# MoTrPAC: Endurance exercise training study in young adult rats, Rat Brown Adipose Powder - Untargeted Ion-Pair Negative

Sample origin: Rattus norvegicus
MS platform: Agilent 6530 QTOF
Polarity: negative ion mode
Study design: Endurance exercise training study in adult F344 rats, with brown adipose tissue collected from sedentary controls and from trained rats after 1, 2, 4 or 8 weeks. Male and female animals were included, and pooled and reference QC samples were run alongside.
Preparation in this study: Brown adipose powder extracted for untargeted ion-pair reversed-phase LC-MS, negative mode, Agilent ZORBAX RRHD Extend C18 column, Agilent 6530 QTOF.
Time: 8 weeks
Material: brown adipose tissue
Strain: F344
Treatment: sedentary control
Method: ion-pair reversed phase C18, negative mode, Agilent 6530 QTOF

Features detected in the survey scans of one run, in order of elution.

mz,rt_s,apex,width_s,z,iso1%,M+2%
562.980,10,2.1e3,17,-,-,-
362.291,14,2.1e3,8,-,-,-
558.953,15,2.9e3,8,1,34,-
155.073,18,2.3e3,5,-,-,-
578.932,23,2.1e3,22,-,-,-
632.887,24,2.1e3,11,-,-,-
576.937,31,3.1e3,42,-,-,-
614.917,31,2.1e3,30,-,-,-
263.008,32,2.2e3,28,-,-,-
464.986,33,2.3e3,29,-,-,-
698.940,37,2.2e3,8,-,-,-
600.953,38,2.8e3,49,-,-,-
550.889,38,2.4e3,33,-,-,-
540.970,39,3.5e3,33,-,-,-
382.984,39,2.4e3,36,-,-,-
558.959,41,3.2e3,37,-,-,-
158.939,42,3.0e3,38,-,-,-
552.888,47,2.6e3,42,-,-,-
370.916,48,2.6e3,17,-,-,-
734.903,53,2.1e3,13,-,-,-
492.947,54,2.9e3,9,-,-,-
616.934,54,2.7e3,16,-,-,-
116.929,58,8.1e3,27,-,-,-
216.854,59,2.8e3,8,-,-,-
733.028,62,7.4e3,6,-,-,-
669.006,62,4.0e3,5,-,-,-
756.961,63,9.4e3,6,-,-,-
576.977,63,9.0e3,7,-,-,-
683.977,63,8.1e3,8,-,-,-
465.020,63,7.7e3,6,-,-,-
684.982,63,6.0e3,9,-,-,-
1100.952,63,5.9e3,7,-,-,-
602.973,63,5.6e3,12,-,-,-
1116.940,63,5.4e3,8,-,-,-
758.958,63,5.3e3,10,-,-,-
224.030,63,5.2e3,8,-,-,-
1020.948,63,4.8e3,8,-,-,-
938.944,63,4.7e3,8,-,-,-
839.969,63,3.8e3,5,-,-,-
774.933,63,3.8e3,7,-,-,-
1036.926,63,3.7e3,5,-,-,-
520.969,63,3.2e3,9,-,-,-
494.972,65,8.2e3,6,-,-,-
674.958,65,6.4e3,6,-,-,-
1034.933,65,6.3e3,7,-,-,-
1048.937,65,5.2e3,9,1,104,-
952.924,65,4.4e3,8,-,-,-
772.936,65,4.2e3,7,-,-,-
1132.930,65,4.0e3,7,-,-,-
954.922,65,3.4e3,5,-,-,-
592.953,65,3.2e3,8,-,-,-
1033.963,65,3.1e3,7,-,-,-
828.879,66,1.0e4,6,-,-,-
1186.852,66,9.6e3,6,-,-,-
646.895,66,9.2e3,6,-,-,-
798.932,66,9.0e3,7,-,-,-
254.975,66,8.1e3,8,-,-,-
1008.927,66,6.8e3,4,-,-,-
452.934,66,6.7e3,6,-,-,-
618.948,66,6.7e3,8,-,-,-
1147.918,66,6.6e3,6,-,-,-
1171.935,66,6.6e3,8,-,-,-
1016.917,66,6.3e3,6,-,-,-
1089.935,66,6.2e3,6,-,-,-
814.909,66,6.1e3,8,-,-,-
1114.895,66,5.9e3,6,-,-,-
354.954,66,5.8e3,6,-,-,-
1105.917,66,5.2e3,4,-,-,-
550.913,66,5.2e3,6,-,-,-
1158.904,66,5.1e3,6,-,-,-
1146.923,66,5.0e3,9,-,-,-
1007.933,66,4.6e3,6,-,-,-
1097.928,66,4.4e3,6,2,73,-
1195.914,66,4.3e3,5,-,-,-
701.032,66,4.1e3,6,-,-,-
865.042,66,3.9e3,6,-,-,-
783.035,66,3.9e3,7,-,-,-
1099.430,66,3.8e3,6,-,-,-
1139.434,66,3.5e3,7,1,81,-
999.946,66,3.4e3,6,-,-,-
732.902,66,3.4e3,6,-,-,-
1032.885,66,3.3e3,7,-,-,-
489.100,66,3.2e3,6,-,-,-
963.019,66,3.1e3,6,-,-,-
947.050,66,3.0e3,4,-,-,-
700.955,67,9.1e3,10,-,-,-
896.913,67,9.0e3,7,-,-,-
1090.930,67,8.5e3,4,-,-,-
1196.917,67,7.1e3,6,1,56,-
994.895,67,6.9e3,7,-,-,-
1187.932,67,5.8e3,8,-,-,-
634.924,67,4.7e3,9,-,-,-
603.053,67,4.1e3,6,-,-,-
881.016,67,3.9e3,7,-,-,-
536.942,67,3.8e3,8,-,-,-
1180.434,67,3.6e3,4,2,159,-
1131.442,67,3.0e3,6,2,143,-
1082.452,67,2.7e3,6,1,105,-
1061.002,67,2.6e3,6,-,-,-
1172.439,67,2.5e3,4,-,-,-
1134.913,67,2.2e3,6,-,-,-
1098.919,68,6.1e3,8,-,-,-
227.108,68,5.8e3,7,-,-,-
685.058,68,4.3e3,6,-,-,-
505.074,68,3.9e3,6,-,-,-
767.063,68,3.6e3,6,-,-,-
587.078,68,3.4e3,6,-,-,-
849.067,68,3.3e3,6,-,-,-
1173.445,68,3.2e3,6,-,-,-
545.016,70,3.1e3,4,-,-,-
116.929,70,5.8e3,5,-,-,-
131.046,73,9.9e3,3,-,-,-
239.078,73,9.3e3,4,-,-,-
361.139,73,6.3e3,3,-,-,-
573.223,73,6.2e3,5,-,-,-
325.126,73,5.8e3,8,-,-,-
284.099,73,2.6e3,3,-,-,-
127.052,73,2.4e3,4,-,-,-
750.198,74,7.3e3,4,-,-,-
271.004,74,5.9e3,9,-,-,-
919.257,74,5.6e3,3,-,-,-
471.152,74,5.4e3,3,-,-,-
286.978,74,2.5e3,4,-,-,-
714.108,75,8.7e3,4,-,-,-
846.195,75,6.0e3,4,-,-,-
971.209,75,5.3e3,4,-,-,-
1096.224,75,5.3e3,4,-,-,-
339.064,75,4.5e3,7,-,-,-
459.140,75,2.1e3,4,-,-,-
616.131,76,1.0e4,5,1,21,19
1091.149,76,5.7e3,4,-,-,-
111.947,76,5.4e3,8,-,-,-
1123.259,76,4.7e3,4,-,-,-
503.048,76,3.9e3,5,-,-,-
1193.700,76,3.9e3,6,-,-,-
1188.634,76,3.7e3,5,-,-,-
521.033,76,3.4e3,6,-,-,-
628.061,76,3.2e3,4,-,-,-
771.063,76,2.7e3,4,-,-,-
1021.091,76,2.2e3,4,-,-,-
304.072,77,4.6e3,8,-,-,-
299.104,77,2.9e3,4,-,-,-
81.954,77,2.8e3,6,-,-,-
872.215,78,5.8e3,4,-,-,-
720.164,78,4.8e3,4,-,-,-
278.982,78,2.1e3,6,-,-,-
310.126,79,8.3e3,5,-,-,-
1017.274,79,7.6e3,3,-,-,-
767.244,79,6.6e3,3,-,-,-
643.249,79,6.4e3,4,-,-,-
286.061,79,4.7e3,6,-,-,-
426.132,79,3.9e3,4,-,-,-
396.120,80,6.8e3,4,-,-,-
118.052,80,5.6e3,7,-,-,-
964.305,80,5.1e3,5,-,-,-
277.060,80,4.3e3,5,-,-,-
166.030,80,4.2e3,5,-,-,-
298.114,80,3.0e3,7,-,-,-
472.178,80,2.9e3,4,-,-,-
661.307,81,1.0e4,4,-,-,-
411.097,81,3.9e3,4,-,-,-
283.113,81,3.3e3,4,-,-,-
457.170,82,1.1e4,3,-,-,-
114.057,82,6.8e3,4,-,-,-
189.089,82,2.5e3,5,-,-,-
89.025,82,2.2e3,17,-,-,-
173.094,83,9.4e3,4,-,-,-
59.015,83,9.0e3,10,-,-,-
98.007,83,4.6e3,5,-,-,-
139.985,83,4.2e3,4,-,-,-
313.130,83,2.4e3,5,-,-,-
966.000,84,9.0e3,4,-,-,-
1037.075,84,8.5e3,3,-,-,-
168.043,84,7.2e3,15,-,-,-
957.972,84,4.3e3,3,-,-,-
307.074,84,3.6e3,6,-,-,-
1062.017,84,3.2e3,3,-,-,-
1079.942,84,3.2e3,4,-,-,-
735.230,84,2.8e3,3,-,-,-
203.102,84,2.5e3,4,-,-,-
425.144,84,2.4e3,6,-,-,-
173.010,85,1.0e4,11,-,-,-
299.138,85,1.0e4,5,1,18,-
359.156,85,6.7e3,4,-,-,-
112.988,85,6.3e3,9,-,-,-
464.097,85,5.7e3,5,-,-,-
281.031,85,5.3e3,5,-,-,-
142.999,85,5.1e3,12,-,-,-
406.148,85,4.8e3,5,-,-,-
383.097,85,4.6e3,4,-,-,-
605.117,85,3.6e3,5,-,-,-
103.041,85,3.2e3,8,-,-,-
647.160,85,3.1e3,5,-,-,-
627.099,85,3.1e3,5,-,-,-
506.143,85,3.0e3,4,-,-,-
211.002,85,3.0e3,4,-,-,-
486.079,85,2.8e3,15,-,-,-
287.008,85,2.6e3,20,-,-,-
430.092,85,2.5e3,5,-,-,-
304.155,85,2.4e3,5,-,-,-
448.094,85,2.4e3,6,-,-,-
788.180,85,2.2e3,8,-,-,-
810.162,85,2.1e3,6,-,-,-
408.148,85,2.1e3,6,-,-,-
255.133,86,8.3e3,8,-,-,-
198.075,86,7.6e3,11,1,14,-
121.089,86,5.7e3,6,-,-,-
349.091,86,5.7e3,7,-,-,-
314.028,86,5.5e3,14,-,-,-
129.020,86,5.3e3,11,-,-,-
99.009,86,5.0e3,12,-,-,-
355.059,86,4.0e3,11,-,-,-
412.118,86,4.0e3,8,-,-,-
214.182,86,3.9e3,8,-,-,-
388.176,86,3.7e3,5,-,-,-
298.023,86,3.1e3,6,-,-,-
346.055,86,3.0e3,9,-,-,-
313.011,86,3.0e3,7,-,-,-
611.144,86,3.0e3,7,-,-,-
351.090,86,2.8e3,7,-,-,-
431.094,86,2.7e3,9,-,-,-
308.100,86,2.6e3,7,-,-,-
436.058,86,2.2e3,12,-,-,-
57.036,86,2.1e3,10,-,-,-
551.177,86,2.1e3,6,-,-,-
669.144,86,2.1e3,14,-,-,-
393.194,86,2.1e3,4,-,-,-
331.119,87,7.7e3,7,-,-,-
296.135,87,6.4e3,9,-,-,-
413.123,87,3.8e3,10,-,-,-
418.135,87,3.5e3,8,-,-,-
343.162,87,3.2e3,5,-,-,-
111.009,87,2.7e3,7,-,-,-
494.120,87,2.5e3,9,-,-,-
354.106,87,2.1e3,10,-,-,-
274.061,88,9.7e3,10,1,13,-
226.084,88,4.0e3,5,-,-,-
232.013,88,3.0e3,11,-,-,-
260.149,88,2.6e3,7,-,-,-
442.074,88,2.4e3,15,-,-,-
470.178,88,2.2e3,8,-,-,-
356.065,89,4.9e3,10,1,37,-
374.036,89,4.4e3,10,-,-,-
361.078,89,3.0e3,9,-,-,-
438.068,89,2.4e3,10,-,-,-
292.034,90,4.5e3,12,-,-,-
459.046,90,2.4e3,12,-,-,-
513.098,90,2.3e3,9,-,-,-
377.043,90,2.2e3,12,-,-,-
456.039,91,2.9e3,11,-,-,-
299.009,92,2.8e3,13,-,-,-
460.004,95,2.2e3,16,-,-,-
281.032,96,4.1e3,9,-,-,-
318.981,96,2.7e3,12,-,-,-
768.116,96,2.2e3,12,-,-,-
444.032,97,4.9e3,9,-,-,-
222.015,97,4.2e3,20,-,-,-
379.000,97,2.7e3,12,-,-,-
239.938,97,2.6e3,9,-,-,-
607.032,97,2.3e3,6,-,-,-
383.097,98,3.8e3,7,-,-,-
466.013,98,3.0e3,10,-,-,-
337.956,98,2.7e3,10,-,-,-
255.953,98,2.6e3,14,-,-,-
460.000,98,2.5e3,9,-,-,-
622.998,98,2.4e3,7,-,-,-
419.959,99,2.5e3,14,-,-,-
477.973,99,2.3e3,7,-,-,-
319.983,100,6.7e3,10,-,-,-
401.986,102,4.6e3,11,-,-,-
482.981,102,2.3e3,12,-,-,-
495.944,102,2.2e3,11,-,-,-
193.024,103,2.2e3,7,-,-,-
269.008,103,2.1e3,11,-,-,-
195.999,103,2.1e3,4,-,-,-
469.032,104,2.8e3,15,-,-,-
311.046,105,3.2e3,10,-,-,-
282.054,105,2.9e3,5,-,-,-
211.001,105,2.9e3,9,-,-,-
394.053,106,4.0e3,10,-,-,-
375.135,107,7.3e3,8,-,-,-
490.010,107,3.1e3,11,-,-,-
483.082,107,2.9e3,8,-,-,-
571.021,107,2.7e3,7,-,-,-
579.039,107,2.2e3,9,-,-,-
628.026,107,2.1e3,12,-,-,-
395.063,108,7.5e3,8,1,22,-
328.108,108,6.3e3,8,-,-,-
324.007,108,5.7e3,10,-,-,-
295.041,108,4.3e3,9,-,-,-
312.050,108,4.1e3,9,-,-,-
326.002,108,3.8e3,21,-,-,-
481.994,108,3.8e3,13,-,-,-
401.080,108,3.4e3,8,-,-,-
415.034,108,3.3e3,6,-,-,-
577.043,108,3.2e3,8,-,-,-
484.092,108,3.2e3,6,-,-,-
408.006,108,3.1e3,11,-,-,-
566.095,108,2.9e3,6,-,-,-
641.072,108,2.5e3,7,-,-,-
659.042,108,2.3e3,9,1,68,62
476.057,108,2.2e3,12,-,-,-
482.991,108,2.2e3,5,-,-,-
497.036,108,2.2e3,10,-,-,-
393.050,108,2.1e3,9,-,-,-
470.040,109,9.0e3,10,1,19,-
406.010,109,7.2e3,9,-,-,-
477.066,109,6.8e3,8,-,-,-
488.012,109,6.0e3,10,-,-,-
559.070,109,5.3e3,8,1,28,-
233.022,109,5.1e3,8,-,-,-
495.037,109,4.3e3,9,-,-,-
413.036,109,4.0e3,8,-,-,-
570.015,109,3.7e3,11,-,-,-
506.008,109,2.5e3,7,-,-,-
653.025,109,2.5e3,8,-,-,-
453.028,109,2.4e3,9,-,-,-
430.024,109,2.3e3,10,-,-,-
605.983,109,2.3e3,10,-,-,-
552.042,110,4.5e3,10,1,52,-
563.998,110,4.1e3,12,-,-,-
263.985,110,3.9e3,10,-,-,-
565.995,110,2.5e3,13,-,-,-
146.966,111,4.6e3,27,-,-,-
464.020,111,3.8e3,19,-,-,-
546.025,111,3.5e3,12,-,-,-
646.002,111,3.5e3,10,-,-,-
572.012,111,2.2e3,8,-,-,-
223.021,112,2.6e3,20,-,-,-
143.992,113,4.2e3,28,-,-,-
496.955,113,3.3e3,5,-,-,-
483.990,113,2.8e3,17,-,-,-
534.923,113,2.4e3,14,-,-,-
206.010,114,3.9e3,21,-,-,-
492.949,114,3.4e3,9,-,-,-
116.972,114,2.1e3,21,-,-,-
480.985,115,9.5e3,19,-,-,-
236.972,115,8.5e3,23,1,17,-
482.983,115,4.2e3,18,-,-,-
61.989,115,4.2e3,25,-,-,-
656.953,115,3.8e3,18,-,-,-
598.958,115,3.2e3,17,-,-,-
532.925,115,3.0e3,17,-,-,-
632.958,115,2.9e3,20,-,-,-
452.918,115,2.4e3,16,-,-,-
394.962,116,3.7e3,22,-,-,-
374.928,116,3.5e3,19,-,-,-
340.995,116,3.0e3,18,-,-,-
281.997,116,2.3e3,20,-,-,-
477.973,116,2.1e3,18,-,-,-
434.951,117,4.8e3,18,-,-,-
627.017,117,3.0e3,16,-,-,-
478.991,117,3.0e3,7,-,-,-
494.938,117,2.7e3,11,-,-,-
399.984,117,2.6e3,25,-,-,-
483.984,117,2.5e3,12,-,-,-
614.986,117,2.4e3,8,-,-,-
440.967,117,2.1e3,11,-,-,-
316.980,118,8.3e3,22,1,20,41
364.000,118,2.9e3,17,-,-,-
732.934,118,2.8e3,16,-,-,-
450.920,118,2.5e3,16,-,-,-
614.927,118,2.5e3,14,-,-,-
210.924,118,2.4e3,16,-,-,-
387.028,119,3.9e3,26,-,-,-
505.001,119,3.6e3,15,1,43,-
592.939,119,3.5e3,19,-,-,-
410.941,119,3.1e3,11,-,-,-
587.002,119,2.6e3,15,-,-,-
594.933,119,2.3e3,12,-,-,-
436.947,119,2.3e3,21,-,-,-
578.943,119,2.2e3,8,-,-,-
446.003,119,2.2e3,10,-,-,-
654.952,119,2.1e3,7,-,-,-
135.032,120,9.1e3,13,-,-,-
538.999,120,8.6e3,17,-,-,-
422.999,120,5.2e3,17,-,-,-
574.954,120,5.1e3,16,-,-,-
400.979,120,4.5e3,19,-,-,-
562.988,120,4.1e3,19,-,-,-
296.901,120,3.6e3,14,-,-,-
640.970,120,3.6e3,15,-,-,-
496.974,120,3.4e3,6,-,-,-
552.888,120,2.8e3,17,-,-,-
674.942,120,2.7e3,16,-,-,-
632.895,120,2.3e3,14,-,-,-
352.947,120,2.2e3,17,-,-,-
474.969,121,9.4e3,21,1,24,52
456.996,121,8.7e3,18,-,-,-
498.982,121,5.2e3,16,-,-,-
416.976,121,5.0e3,16,-,-,-
332.975,121,4.4e3,11,-,-,-
492.956,121,4.1e3,7,-,-,-
414.977,121,4.0e3,11,-,-,-
576.942,121,3.5e3,20,-,-,-
658.944,121,2.8e3,18,1,63,-
572.965,121,2.7e3,8,-,-,-
554.979,121,2.5e3,21,-,-,-
696.987,121,2.4e3,14,-,-,-
412.934,121,2.3e3,29,-,-,-
